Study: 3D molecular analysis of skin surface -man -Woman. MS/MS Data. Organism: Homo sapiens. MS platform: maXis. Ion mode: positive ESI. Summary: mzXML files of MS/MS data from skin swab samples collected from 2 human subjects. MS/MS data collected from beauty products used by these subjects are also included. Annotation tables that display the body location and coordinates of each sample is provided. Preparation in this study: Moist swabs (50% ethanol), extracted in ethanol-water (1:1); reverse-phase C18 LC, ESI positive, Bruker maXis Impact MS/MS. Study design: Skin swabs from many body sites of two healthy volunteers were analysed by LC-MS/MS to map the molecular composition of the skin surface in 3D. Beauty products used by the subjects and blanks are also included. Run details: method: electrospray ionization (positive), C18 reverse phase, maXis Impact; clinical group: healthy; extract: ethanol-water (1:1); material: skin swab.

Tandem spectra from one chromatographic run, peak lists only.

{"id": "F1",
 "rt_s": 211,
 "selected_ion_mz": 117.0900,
 "mass": [117.0902,115.0581],
 "height": [100.0,17.5]}

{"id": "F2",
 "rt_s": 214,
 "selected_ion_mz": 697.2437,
 "mass": [697.2421,695.3925,695.2265,694.0791,671.9636,399.7393,381.1823,353.1424,233.0869,112.0550],
 "height": [100.0,31.7,40.5,34.2,31.2,34.6,35.1,31.7,29.8,34.2]}

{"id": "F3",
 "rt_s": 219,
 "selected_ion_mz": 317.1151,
 "mass": [317.1141,299.1906,288.7898,252.0885,247.1799,185.0374,176.0236,107.0457,98.9749,98.0287],
 "height": [100.0,25.0,23.6,24.0,25.0,23.1,22.1,21.2,45.7,26.0]}

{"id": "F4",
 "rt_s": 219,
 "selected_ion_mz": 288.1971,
 "mass": [288.2000,246.1110,214.0751,187.1089,174.1013,171.0835,165.0671,161.0365,158.0732,145.0622],
 "height": [100.0,18.6,15.3,15.3,15.3,15.6,16.3,15.3,17.6,15.0]}

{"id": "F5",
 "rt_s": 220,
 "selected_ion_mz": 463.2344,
 "mass": [373.1788,349.1785,283.1724,248.0849,245.1283,198.1652,197.0601,132.1089,107.0474,77.1006],
 "height": [100.0,75.0,70.0,53.0,55.0,54.0,53.0,53.0,78.0,54.0]}

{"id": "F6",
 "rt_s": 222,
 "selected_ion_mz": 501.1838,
 "mass": [443.1674,443.1399,442.1513,441.1509,423.1106,371.1042,267.1490,213.0482,135.0903,102.0295],
 "height": [10.7,14.8,36.6,100.0,10.3,10.7,10.3,11.1,11.7,10.9]}

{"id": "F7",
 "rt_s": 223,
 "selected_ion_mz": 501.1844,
 "mass": [441.1524,439.1103,433.2537,395.2080,384.1645,380.1338,329.1104,199.0807,193.1349,137.0590],
 "height": [100.0,30.7,27.1,33.2,26.1,25.6,26.1,33.7,27.6,26.6]}

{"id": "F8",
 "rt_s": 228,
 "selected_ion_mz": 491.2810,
 "mass": [489.1986,484.2862,416.3304,267.1591,254.1531,221.1350,199.1240,177.1107,156.1990,153.0338],
 "height": [39.2,18.9,24.9,23.6,28.2,48.8,100.0,31.6,19.3,19.3]}

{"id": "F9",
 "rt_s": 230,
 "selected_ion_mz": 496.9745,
 "mass": [495.2650,494.2784,491.9723,433.2375,407.0948,352.1559,281.1099,221.1408,199.1209,124.0508],
 "height": [72.1,45.7,48.8,48.1,41.1,45.7,40.3,100.0,41.9,42.6]}

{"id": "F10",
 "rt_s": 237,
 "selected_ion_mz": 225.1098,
 "mass": [225.1099,223.1796,223.0964,209.1577,209.1217,202.0930,184.9671,182.9587,165.0927,117.0328],
 "height": [100.0,16.7,13.0,17.9,12.6,21.1,21.1,18.3,17.1,19.9]}

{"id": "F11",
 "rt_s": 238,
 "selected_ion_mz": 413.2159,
 "mass": [413.2121,411.2339,411.1747,397.2209,370.0739,308.9914,285.1050,241.9357,209.0814,142.0030],
 "height": [100.0,24.4,24.4,17.2,17.2,15.9,18.8,15.9,17.2,17.2]}

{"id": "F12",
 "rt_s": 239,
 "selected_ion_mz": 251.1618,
 "mass": [251.1620,249.1422,233.1548,228.1575,222.0957,203.1469,195.1233,187.1443,167.0419,121.1003],
 "height": [100.0,16.0,4.7,5.0,4.9,4.7,5.5,4.5,5.4,4.6]}
